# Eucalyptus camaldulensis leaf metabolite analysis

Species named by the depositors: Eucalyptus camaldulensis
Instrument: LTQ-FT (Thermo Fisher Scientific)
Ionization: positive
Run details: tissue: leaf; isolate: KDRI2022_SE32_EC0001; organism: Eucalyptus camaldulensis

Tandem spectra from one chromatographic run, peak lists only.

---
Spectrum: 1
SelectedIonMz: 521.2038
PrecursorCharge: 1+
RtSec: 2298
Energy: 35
peak_list:
  193.0491: 20
  349.1754: 2
  359.1348: 3
  367.1834: 23
  369.2457: 22
  477.4493: 5
  485.1384: 4
  503.1730: 100

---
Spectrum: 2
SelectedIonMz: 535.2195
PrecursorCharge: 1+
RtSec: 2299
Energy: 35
peak_list:
  207.1056: 3
  351.2170: 100
  491.2546: 9
  517.0667: 88

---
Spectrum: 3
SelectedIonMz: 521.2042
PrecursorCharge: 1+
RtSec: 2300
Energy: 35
peak_list:
  193.1230: 21
  207.2179: 3
  309.2469: 3
  333.1464: 4
  335.1975: 6
  337.2718: 3
  341.3161: 8
  349.2359: 6
  351.1854: 3
  355.2684: 3
  359.2789: 8
  367.2999: 43
  369.1837: 77
  449.2247: 3
  453.2441: 3
  477.2577: 13
  485.1166: 5
  503.0277: 100

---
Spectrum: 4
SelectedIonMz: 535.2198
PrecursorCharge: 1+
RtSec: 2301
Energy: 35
peak_list:
  207.1500: 2
  351.1514: 100
  491.3015: 15
  517.0983: 44

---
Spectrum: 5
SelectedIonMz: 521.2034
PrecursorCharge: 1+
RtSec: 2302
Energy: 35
peak_list:
  333.1580: 11
  335.1136: 4
  341.4127: 5
  351.2815: 3
  359.2856: 7
  363.2474: 2
  367.1928: 33
  369.1849: 100
  389.2540: 6
  435.4228: 3
  437.2057: 3
  461.4659: 2
  475.0844: 4
  477.3387: 9
  491.2911: 2
  503.1496: 18

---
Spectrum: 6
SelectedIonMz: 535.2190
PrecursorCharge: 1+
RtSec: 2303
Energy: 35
peak_list:
  207.1583: 3
  351.2125: 100
  447.4066: 2
  491.3712: 24
  517.0925: 51

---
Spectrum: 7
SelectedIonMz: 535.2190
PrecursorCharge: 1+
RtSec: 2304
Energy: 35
peak_list:
  207.1775: 3
  351.1271: 100
  447.3334: 3
  491.2852: 41
  517.0742: 43

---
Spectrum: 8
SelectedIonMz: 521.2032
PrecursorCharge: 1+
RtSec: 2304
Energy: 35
peak_list:
  333.0658: 8
  335.1224: 5
  336.8740: 3
  341.3223: 4
  351.2637: 6
  359.2348: 4
  367.1969: 20
  369.1703: 100
  389.1418: 3
  435.1518: 2
  437.3063: 8
  475.1031: 5
  477.3033: 10
  503.2601: 8

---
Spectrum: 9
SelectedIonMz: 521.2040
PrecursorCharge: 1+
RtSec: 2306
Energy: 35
peak_list:
  333.1354: 5
  335.1968: 5
  341.3915: 2
  343.3446: 3
  351.3738: 7
  359.3900: 5
  367.1407: 27
  368.2038: 4
  369.2665: 100
  389.2401: 4
  435.3349: 4
  437.1306: 11
  475.1636: 4
  477.4333: 8
  489.1522: 3
  493.2526: 2
  503.1680: 10

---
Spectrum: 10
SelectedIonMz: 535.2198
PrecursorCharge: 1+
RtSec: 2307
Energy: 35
peak_list:
  207.0352: 3
  335.1484: 3
  351.1534: 100
  373.1949: 3
  403.2067: 6
  447.4337: 8
  491.2845: 92
  499.2892: 3
  517.0759: 35

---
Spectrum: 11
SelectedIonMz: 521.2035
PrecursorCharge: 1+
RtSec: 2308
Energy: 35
peak_list:
  207.1525: 3
  309.1633: 3
  333.0404: 8
  335.1124: 7
  337.2169: 6
  341.2986: 4
  351.1945: 4
  353.1740: 3
  355.3117: 3
  358.3623: 2
  359.3206: 6
  367.2460: 20
  369.1637: 100
  389.2625: 6
  435.2780: 7
  437.3500: 21
  477.3253: 4
  489.0867: 2
  503.2939: 17

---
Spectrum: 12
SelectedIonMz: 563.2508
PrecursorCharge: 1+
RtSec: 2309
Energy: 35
peak_list:
  277.1669: 5
  351.1495: 6
  401.1168: 3
  519.3514: 2
  527.1922: 6
  545.2101: 100

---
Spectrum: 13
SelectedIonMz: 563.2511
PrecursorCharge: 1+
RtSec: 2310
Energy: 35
peak_list:
  277.1503: 4
  351.2706: 4
  401.1718: 5
  527.2332: 6
  545.1944: 100

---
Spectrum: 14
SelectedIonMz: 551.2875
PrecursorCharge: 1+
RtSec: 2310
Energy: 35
peak_list:
  167.1592: 23
  221.0902: 3
  223.2083: 35
  234.9811: 2
  261.1830: 4
  275.1821: 3
  293.2603: 43
  311.0529: 100
  317.1433: 7
  329.1962: 41
  335.0806: 3
  351.2021: 2
  367.1974: 2
  369.2543: 5
  371.3341: 3
  383.0846: 3
  389.2554: 3
  419.2203: 2
  423.1949: 6
  439.3376: 8
  465.2601: 3
  507.3492: 7
  533.1691: 29

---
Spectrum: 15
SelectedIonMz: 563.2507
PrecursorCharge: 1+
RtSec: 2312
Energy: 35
peak_list:
  277.1518: 4
  401.1833: 5
  527.1908: 5
  545.1625: 100

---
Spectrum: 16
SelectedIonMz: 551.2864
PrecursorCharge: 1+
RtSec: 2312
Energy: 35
peak_list:
  167.1399: 26
  168.2093: 3
  217.1069: 2
  223.2276: 40
  261.1202: 4
  274.9090: 5
  293.2224: 49
  311.0827: 100
  317.1026: 7
  329.1431: 44
  331.2964: 3
  334.9526: 3
  351.3678: 3
  365.1348: 2
  367.2658: 3
  369.2385: 2
  371.3107: 3
  383.0923: 4
  389.1577: 3
  419.1859: 5
  423.1851: 8
  425.2859: 2
  439.1905: 6
  505.1223: 3
  507.0780: 8
  515.2812: 4
  533.1353: 28
  541.7835: 2

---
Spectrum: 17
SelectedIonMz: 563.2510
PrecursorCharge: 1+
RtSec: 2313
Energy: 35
peak_list:
  277.2158: 4
  401.2080: 2
  527.2154: 5
  545.1843: 100

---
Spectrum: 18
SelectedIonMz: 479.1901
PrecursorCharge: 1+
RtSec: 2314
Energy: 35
peak_list:
  245.1489: 29
  257.1027: 32
  261.1843: 6
  275.1071: 100
  276.1798: 3
  299.1579: 3
  317.1300: 82
  318.2272: 5
  359.2069: 11
  389.3194: 3
  423.1521: 31
  424.0249: 3
  461.3101: 2

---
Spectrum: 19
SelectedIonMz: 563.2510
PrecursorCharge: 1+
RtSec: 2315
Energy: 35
peak_list:
  277.1595: 4
  401.2595: 2
  527.3321: 5
  545.2093: 100

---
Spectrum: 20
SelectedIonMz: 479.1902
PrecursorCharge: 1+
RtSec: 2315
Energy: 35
peak_list:
  171.0684: 3
  245.0965: 30
  246.1541: 2
  257.1215: 35
  261.1270: 6
  275.1307: 100
  276.1876: 4
  299.2675: 6
  317.1432: 87
  318.2508: 5
  359.1188: 14
  423.1228: 39
  424.2204: 3

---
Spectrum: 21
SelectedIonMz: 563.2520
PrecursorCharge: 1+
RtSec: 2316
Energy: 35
peak_list:
  277.1526: 4
  527.1920: 5
  545.2228: 100

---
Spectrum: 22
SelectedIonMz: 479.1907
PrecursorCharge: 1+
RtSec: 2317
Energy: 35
peak_list:
  171.0958: 2
  245.0905: 28
  257.1047: 33
  261.1510: 4
  275.1234: 100
  276.1397: 2
  299.2707: 5
  317.1418: 92
  318.1274: 4
  359.1852: 13
  423.1565: 43
  424.1056: 2
  461.1127: 2

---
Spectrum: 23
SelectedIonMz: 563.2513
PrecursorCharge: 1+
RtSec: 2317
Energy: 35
peak_list:
  277.1702: 4
  527.2154: 5
  545.2005: 100

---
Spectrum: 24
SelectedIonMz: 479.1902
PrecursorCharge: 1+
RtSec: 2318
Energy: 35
peak_list:
  245.1035: 32
  257.2192: 38
  261.1266: 7
  275.1352: 100
  276.2112: 5
  299.2154: 5
  317.1451: 93
  318.2103: 6
  359.1909: 15
  423.2160: 45
  424.2015: 3

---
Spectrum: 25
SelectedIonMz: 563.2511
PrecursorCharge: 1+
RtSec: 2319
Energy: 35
peak_list:
  277.1320: 4
  527.1718: 5
  545.2155: 100

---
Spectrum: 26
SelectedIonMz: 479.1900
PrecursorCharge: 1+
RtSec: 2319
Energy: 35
peak_list:
  171.0357: 3
  245.0580: 32
  257.1111: 31
  261.2055: 5
  275.1436: 100
  276.1756: 3
  299.1364: 3
  317.1625: 88
  318.2399: 4
  359.2095: 17
  423.1765: 41
  424.1712: 3

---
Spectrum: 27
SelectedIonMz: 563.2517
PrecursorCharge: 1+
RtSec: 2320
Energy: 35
peak_list:
  277.1279: 5
  527.2971: 6
  545.1835: 100

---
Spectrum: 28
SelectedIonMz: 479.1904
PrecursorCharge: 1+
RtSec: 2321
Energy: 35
peak_list:
  171.0833: 2
  245.1434: 33
  257.1567: 38
  261.1621: 4
  275.1383: 100
  276.1108: 2
  299.3076: 3
  317.1571: 86
  318.2421: 4
  359.2367: 12
  423.2377: 44
  424.3038: 3
  461.2354: 2

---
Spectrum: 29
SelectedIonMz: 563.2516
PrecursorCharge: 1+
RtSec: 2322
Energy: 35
peak_list:
  277.1517: 4
  351.2313: 2
  527.2330: 5
  545.1790: 100

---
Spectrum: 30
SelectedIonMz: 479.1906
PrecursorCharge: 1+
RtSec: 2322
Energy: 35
peak_list:
  245.1368: 29
  257.0873: 35
  261.2097: 4
  275.1219: 100
  276.1351: 2
  299.1595: 4
  317.1554: 88
  318.2490: 3
  359.1431: 13
  423.2184: 45
  424.2587: 2
  461.2491: 3
